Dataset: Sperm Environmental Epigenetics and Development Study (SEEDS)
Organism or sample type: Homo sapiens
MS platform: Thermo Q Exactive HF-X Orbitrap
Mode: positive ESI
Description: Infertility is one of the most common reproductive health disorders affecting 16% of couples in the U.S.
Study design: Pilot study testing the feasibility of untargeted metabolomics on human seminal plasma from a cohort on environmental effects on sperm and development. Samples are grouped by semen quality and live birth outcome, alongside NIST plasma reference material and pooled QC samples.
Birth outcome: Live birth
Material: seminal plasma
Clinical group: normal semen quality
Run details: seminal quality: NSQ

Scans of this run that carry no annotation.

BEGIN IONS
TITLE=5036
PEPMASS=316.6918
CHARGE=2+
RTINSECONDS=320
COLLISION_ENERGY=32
102.091 100
152.057 57
298.682 43
307.688 36
316.692 28
84.081 28
123.117 25
299.186 17
275.680 15
308.186 11
END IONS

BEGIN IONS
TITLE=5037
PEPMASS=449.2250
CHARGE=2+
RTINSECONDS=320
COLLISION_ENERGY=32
449.225 100
110.071 53
72.081 48
156.077 37
201.123 17
129.103 13
335.169 12
84.081 11
84.044 9
182.081 9
END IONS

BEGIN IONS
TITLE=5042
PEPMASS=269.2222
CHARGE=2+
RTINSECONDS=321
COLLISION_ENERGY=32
128.113 100
84.081 84
269.223 70
112.112 67
260.213 58
119.600 48
129.139 45
260.711 44
98.097 40
58.065 33
END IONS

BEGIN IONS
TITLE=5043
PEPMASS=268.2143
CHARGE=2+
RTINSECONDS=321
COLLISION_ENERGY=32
268.215 100
259.701 56
112.112 45
84.081 36
250.695 23
58.065 21
134.097 17
110.071 16
81.070 15
253.879 13
END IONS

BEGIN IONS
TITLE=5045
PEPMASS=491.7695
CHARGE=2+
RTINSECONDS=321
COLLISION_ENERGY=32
72.081 100
86.096 97
110.071 60
84.045 47
129.102 34
84.081 33
156.077 28
185.166 27
102.055 27
116.070 19
END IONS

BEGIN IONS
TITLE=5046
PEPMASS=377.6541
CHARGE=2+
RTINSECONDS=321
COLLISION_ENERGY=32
363.657 100
70.065 97
270.616 43
110.072 35
364.160 33
235.118 29
187.090 26
86.096 21
540.229 19
155.119 18
END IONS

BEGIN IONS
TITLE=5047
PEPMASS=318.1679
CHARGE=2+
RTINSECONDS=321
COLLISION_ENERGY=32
318.168 100
295.165 60
110.071 27
286.160 24
295.667 19
203.628 17
309.163 17
85.029 12
286.657 12
130.050 11
END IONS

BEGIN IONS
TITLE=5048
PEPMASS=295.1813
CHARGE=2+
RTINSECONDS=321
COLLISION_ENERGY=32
129.102 100
74.060 63
84.045 58
72.081 42
240.136 38
236.877 34
84.081 29
250.895 29
86.097 25
118.087 23
END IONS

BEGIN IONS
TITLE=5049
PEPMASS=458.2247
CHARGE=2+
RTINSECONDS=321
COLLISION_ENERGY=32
129.102 100
458.226 80
72.081 68
110.073 59
201.124 50
84.081 46
84.044 38
86.096 31
328.116 31
399.686 30
END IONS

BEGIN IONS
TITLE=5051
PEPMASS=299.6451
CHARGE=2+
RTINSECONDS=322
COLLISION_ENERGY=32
110.072 100
281.051 91
251.150 52
116.071 48
283.040 44
74.060 38
118.050 31
285.025 26
302.062 24
282.052 23
END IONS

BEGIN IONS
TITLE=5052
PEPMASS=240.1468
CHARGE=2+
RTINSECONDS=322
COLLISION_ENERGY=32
81.070 100
226.047 74
231.143 74
99.080 71
181.916 66
222.077 62
209.146 60
214.169 55
223.176 46
112.112 42
END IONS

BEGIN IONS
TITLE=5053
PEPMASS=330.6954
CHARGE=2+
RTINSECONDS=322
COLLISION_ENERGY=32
129.102 100
74.060 78
72.081 74
90.055 68
84.044 64
272.179 58
84.081 42
351.227 42
86.096 38
203.102 37
END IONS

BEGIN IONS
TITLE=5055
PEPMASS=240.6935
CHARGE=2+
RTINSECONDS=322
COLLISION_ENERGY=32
227.020 100
229.000 80
156.078 58
81.070 53
223.174 50
86.096 47
226.047 45
231.141 39
243.019 38
99.080 30
END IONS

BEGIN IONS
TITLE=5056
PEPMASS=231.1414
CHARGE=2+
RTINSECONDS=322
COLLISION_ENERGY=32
183.914 100
170.914 91
217.030 75
188.926 67
217.952 65
216.921 59
84.960 53
198.986 51
86.096 49
201.923 42
END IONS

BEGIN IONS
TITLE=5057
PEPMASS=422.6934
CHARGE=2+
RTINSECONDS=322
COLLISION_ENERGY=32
182.081 100
136.076 59
70.065 52
165.055 43
84.045 30
86.097 26
110.071 13
87.055 13
229.154 13
241.082 13
END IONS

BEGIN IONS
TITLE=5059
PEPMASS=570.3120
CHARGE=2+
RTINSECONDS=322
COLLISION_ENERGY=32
84.045 100
102.055 93
110.072 80
86.096 70
140.071 69
129.102 62
565.969 58
603.665 56
566.294 53
130.050 51
END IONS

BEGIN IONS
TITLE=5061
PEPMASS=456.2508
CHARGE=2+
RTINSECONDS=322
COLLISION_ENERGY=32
201.123 100
110.071 54
456.251 45
86.096 34
229.118 15
129.102 14
266.161 14
248.158 13
88.039 12
683.383 10
END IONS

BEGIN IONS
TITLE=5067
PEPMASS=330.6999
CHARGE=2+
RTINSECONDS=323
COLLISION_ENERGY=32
129.102 100
74.060 80
72.081 68
84.045 64
90.055 63
272.178 56
86.096 44
84.081 37
203.103 37
240.134 23
END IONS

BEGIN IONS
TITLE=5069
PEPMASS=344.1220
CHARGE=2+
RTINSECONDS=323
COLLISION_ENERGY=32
110.071 100
70.029 99
253.093 88
159.092 82
130.065 72
188.071 70
321.119 35
74.024 34
368.120 29
206.092 20
END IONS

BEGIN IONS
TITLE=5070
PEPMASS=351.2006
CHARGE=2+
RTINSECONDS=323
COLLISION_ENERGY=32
274.187 100
186.124 93
72.081 56
488.282 36
175.119 33
334.174 22
389.213 21
169.098 19
141.102 18
127.087 18
END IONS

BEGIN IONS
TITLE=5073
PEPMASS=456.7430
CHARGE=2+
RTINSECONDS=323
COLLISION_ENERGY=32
201.124 100
110.071 50
86.096 31
266.161 14
129.102 14
229.118 14
248.159 11
683.383 10
88.040 10
385.219 9
END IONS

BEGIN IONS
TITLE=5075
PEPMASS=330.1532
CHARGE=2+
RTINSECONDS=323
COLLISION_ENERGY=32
129.102 100
272.179 99
86.097 89
74.060 86
84.045 82
70.065 73
90.055 69
72.081 66
84.081 44
203.104 39
END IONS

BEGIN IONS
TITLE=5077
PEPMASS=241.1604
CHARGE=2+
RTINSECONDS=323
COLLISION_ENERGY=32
156.077 100
86.097 94
110.071 28
183.912 23
223.176 19
229.002 18
227.020 16
185.165 12
72.081 12
368.231 10
END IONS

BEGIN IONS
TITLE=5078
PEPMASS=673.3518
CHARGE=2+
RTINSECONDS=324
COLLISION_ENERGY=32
651.357 100
651.858 49
129.102 37
131.082 16
242.113 13
673.355 13
234.108 11
186.124 11
147.077 9
130.050 7
END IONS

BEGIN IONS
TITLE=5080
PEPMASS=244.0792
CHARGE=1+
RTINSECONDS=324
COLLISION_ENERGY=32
244.075 100
198.113 17
85.029 15
226.069 10
229.933 9
185.910 8
172.098 8
185.083 7
163.905 6
END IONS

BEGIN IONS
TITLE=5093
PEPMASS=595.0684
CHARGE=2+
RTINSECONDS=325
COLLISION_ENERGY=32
86.097 100
185.165 82
110.071 66
129.102 41
784.901 34
147.077 30
213.160 27
84.081 26
785.399 25
130.050 23
END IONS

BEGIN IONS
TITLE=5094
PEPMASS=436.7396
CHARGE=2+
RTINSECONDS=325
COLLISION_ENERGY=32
110.072 100
120.081 65
70.065 56
231.113 48
136.076 40
351.174 35
129.102 22
235.119 21
477.732 21
526.259 17
END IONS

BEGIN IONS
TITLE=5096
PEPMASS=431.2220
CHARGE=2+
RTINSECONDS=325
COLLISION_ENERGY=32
110.071 100
84.081 39
70.065 35
86.097 35
88.039 35
129.103 34
84.045 30
101.071 29
102.055 23
98.538 20
END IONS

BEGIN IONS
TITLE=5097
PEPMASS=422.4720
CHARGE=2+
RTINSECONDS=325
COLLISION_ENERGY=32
275.121 100
303.118 53
182.081 43
143.045 42
274.118 37
84.046 29
136.078 28
110.073 28
285.110 25
404.169 24
END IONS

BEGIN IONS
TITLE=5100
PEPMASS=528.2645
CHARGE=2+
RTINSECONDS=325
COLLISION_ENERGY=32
110.072 100
86.096 54
84.045 35
84.081 31
129.103 31
185.166 27
101.071 13
156.076 12
102.056 12
147.076 12
END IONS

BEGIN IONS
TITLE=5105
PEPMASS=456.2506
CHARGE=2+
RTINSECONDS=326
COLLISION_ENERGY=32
72.081 100
110.071 84
86.097 82
456.245 82
201.125 66
84.080 52
129.102 37
84.044 35
101.071 22
70.065 22
END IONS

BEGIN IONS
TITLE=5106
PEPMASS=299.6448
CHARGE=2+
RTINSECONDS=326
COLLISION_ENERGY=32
281.051 100
283.041 56
110.071 49
74.060 31
285.026 31
282.055 30
302.058 29
251.151 24
116.071 23
86.096 20
END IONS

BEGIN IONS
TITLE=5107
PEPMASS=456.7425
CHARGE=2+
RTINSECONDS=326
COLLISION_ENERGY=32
72.081 100
110.071 93
86.097 81
201.124 50
84.081 48
195.087 38
324.146 24
129.103 24
84.044 21
456.742 21
END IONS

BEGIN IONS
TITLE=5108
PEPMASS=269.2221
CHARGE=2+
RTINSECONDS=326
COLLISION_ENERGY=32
237.024 100
269.224 96
260.709 80
255.025 67
105.034 67
112.113 65
260.212 60
84.081 53
129.138 42
58.065 38
END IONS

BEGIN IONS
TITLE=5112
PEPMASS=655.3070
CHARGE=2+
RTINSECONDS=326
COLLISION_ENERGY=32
655.309 100
110.071 45
185.165 14
564.769 12
207.124 11
319.141 10
235.119 8
129.102 8
493.221 7
526.257 6
END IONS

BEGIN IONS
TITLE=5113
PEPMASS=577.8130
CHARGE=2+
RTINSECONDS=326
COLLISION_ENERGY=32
110.071 100
84.044 84
86.096 71
573.269 69
573.024 64
129.102 54
84.081 48
147.076 39
130.051 39
573.518 38
END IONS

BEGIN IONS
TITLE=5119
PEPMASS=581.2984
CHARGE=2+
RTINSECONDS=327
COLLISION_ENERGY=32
110.071 100
84.045 65
581.303 64
86.097 60
129.102 56
84.081 48
577.262 34
147.076 34
130.050 33
576.765 27
END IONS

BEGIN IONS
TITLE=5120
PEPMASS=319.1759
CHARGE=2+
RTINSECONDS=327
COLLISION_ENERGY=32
319.176 100
188.071 72
296.173 52
205.097 30
246.155 25
274.118 19
110.071 18
287.168 17
296.675 17
302.113 15
END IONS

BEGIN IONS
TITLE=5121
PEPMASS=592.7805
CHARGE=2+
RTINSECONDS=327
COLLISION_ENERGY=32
592.784 100
110.072 66
187.108 56
86.096 32
215.102 21
751.710 15
751.375 15
583.777 13
84.044 13
129.102 13
END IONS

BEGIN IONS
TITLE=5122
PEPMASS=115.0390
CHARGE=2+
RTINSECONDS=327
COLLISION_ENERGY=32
70.065 100
69.070 57
87.044 38
115.039 29
87.091 24
73.039 20
98.024 19
59.050 19
55.018 19
87.008 17
END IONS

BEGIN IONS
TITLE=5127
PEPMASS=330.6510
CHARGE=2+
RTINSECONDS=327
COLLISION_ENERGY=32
86.096 100
84.044 77
188.129 73
187.144 68
70.065 59
116.071 50
106.050 48
197.128 41
302.765 30
221.147 29
END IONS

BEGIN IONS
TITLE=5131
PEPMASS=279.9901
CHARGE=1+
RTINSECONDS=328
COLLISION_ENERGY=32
105.034 100
279.990 6
162.055 3
224.000 2
85.028 2
END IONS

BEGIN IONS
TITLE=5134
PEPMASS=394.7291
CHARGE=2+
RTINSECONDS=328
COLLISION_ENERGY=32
72.081 100
385.724 63
129.102 60
327.202 42
86.096 33
90.055 30
386.225 24
84.081 24
240.133 23
583.302 22
END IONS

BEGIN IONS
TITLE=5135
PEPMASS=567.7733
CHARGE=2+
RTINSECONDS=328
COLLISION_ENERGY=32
545.779 100
546.280 41
563.537 35
84.044 32
110.071 29
563.287 28
530.774 25
563.785 24
102.055 21
140.070 17
END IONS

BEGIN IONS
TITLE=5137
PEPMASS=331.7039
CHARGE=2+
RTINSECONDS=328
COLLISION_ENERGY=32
353.243 100
292.153 52
308.222 47
187.108 32
246.149 27
110.072 22
127.100 16
188.128 15
354.248 15
308.694 14
END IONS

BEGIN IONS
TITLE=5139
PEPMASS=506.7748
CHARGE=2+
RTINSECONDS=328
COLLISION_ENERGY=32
201.124 100
506.775 73
110.071 62
86.096 36
129.102 22
266.161 18
229.118 16
87.055 13
88.039 12
447.245 10
END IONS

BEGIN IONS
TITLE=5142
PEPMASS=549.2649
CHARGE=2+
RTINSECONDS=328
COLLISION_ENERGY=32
549.265 100
187.108 75
156.077 32
110.071 29
215.103 28
784.359 15
442.218 14
669.332 14
883.426 12
142.086 10
END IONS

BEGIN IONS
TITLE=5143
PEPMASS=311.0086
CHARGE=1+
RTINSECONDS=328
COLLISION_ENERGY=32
233.984 100
251.996 78
84.080 78
234.992 71
206.999 45
231.064 45
296.918 41
208.882 36
105.033 34
56.932 28
END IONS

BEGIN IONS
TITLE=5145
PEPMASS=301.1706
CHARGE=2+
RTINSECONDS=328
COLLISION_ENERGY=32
70.065 100
195.114 32
389.217 25
292.167 19
181.115 17
283.049 15
132.589 14
116.070 13
303.058 12
158.117 10
END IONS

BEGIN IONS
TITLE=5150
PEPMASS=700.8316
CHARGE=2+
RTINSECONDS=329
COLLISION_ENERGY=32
110.071 100
138.055 81
700.836 52
129.103 48
168.066 35
204.087 33
695.591 32
201.123 29
126.055 28
231.098 28
END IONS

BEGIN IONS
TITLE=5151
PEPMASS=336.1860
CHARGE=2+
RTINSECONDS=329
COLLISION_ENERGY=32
336.186 100
313.183 63
290.180 25
313.684 24
123.044 23
165.055 18
147.044 16
304.177 16
281.176 13
352.247 13
END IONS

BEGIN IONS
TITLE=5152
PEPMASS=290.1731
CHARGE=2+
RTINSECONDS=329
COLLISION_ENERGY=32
267.170 100
235.162 51
258.165 49
85.029 45
110.071 39
281.169 36
267.671 27
226.158 26
244.167 25
235.662 20
END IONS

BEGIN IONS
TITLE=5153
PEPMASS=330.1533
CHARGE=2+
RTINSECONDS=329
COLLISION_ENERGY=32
84.044 100
86.096 71
136.076 42
132.102 33
141.065 20
101.071 19
197.129 18
290.122 17
157.062 16
187.145 14
END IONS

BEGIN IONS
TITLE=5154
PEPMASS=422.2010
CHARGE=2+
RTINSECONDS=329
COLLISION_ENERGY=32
70.065 100
229.156 30
110.071 30
615.254 19
88.039 19
84.081 16
72.081 14
84.044 13
129.103 12
87.055 12
END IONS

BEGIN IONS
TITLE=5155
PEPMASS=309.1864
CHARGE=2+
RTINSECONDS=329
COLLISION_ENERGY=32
137.046 100
291.180 64
84.081 53
300.184 40
162.056 37
291.678 33
268.174 27
445.307 27
218.870 25
110.072 22
END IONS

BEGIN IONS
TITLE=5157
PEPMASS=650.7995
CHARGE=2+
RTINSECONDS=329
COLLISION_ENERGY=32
650.805 100
110.071 41
201.123 37
129.102 16
185.165 11
421.712 10
642.301 8
253.095 8
641.804 8
462.248 7
END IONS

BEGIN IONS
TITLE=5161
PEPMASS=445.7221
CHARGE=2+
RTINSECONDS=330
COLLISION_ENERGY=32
110.072 100
445.722 89
120.081 68
379.203 62
86.096 36
195.089 26
129.102 24
393.198 17
379.700 16
84.081 15
END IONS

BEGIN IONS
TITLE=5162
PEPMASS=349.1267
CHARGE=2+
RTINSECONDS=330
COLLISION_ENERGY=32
327.131 100
270.590 90
86.096 55
248.080 30
327.633 25
168.553 20
247.589 20
262.080 16
183.560 13
84.044 12
END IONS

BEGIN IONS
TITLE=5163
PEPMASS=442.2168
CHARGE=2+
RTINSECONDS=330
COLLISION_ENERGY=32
442.210 100
110.071 72
201.123 57
72.081 30
335.170 29
86.096 25
156.077 23
202.127 17
385.663 12
88.039 10
END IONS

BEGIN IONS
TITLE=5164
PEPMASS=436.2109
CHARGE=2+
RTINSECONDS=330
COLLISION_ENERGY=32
110.071 100
72.081 62
436.207 44
86.097 43
129.102 42
209.056 35
227.067 35
88.039 23
355.161 22
185.056 20
END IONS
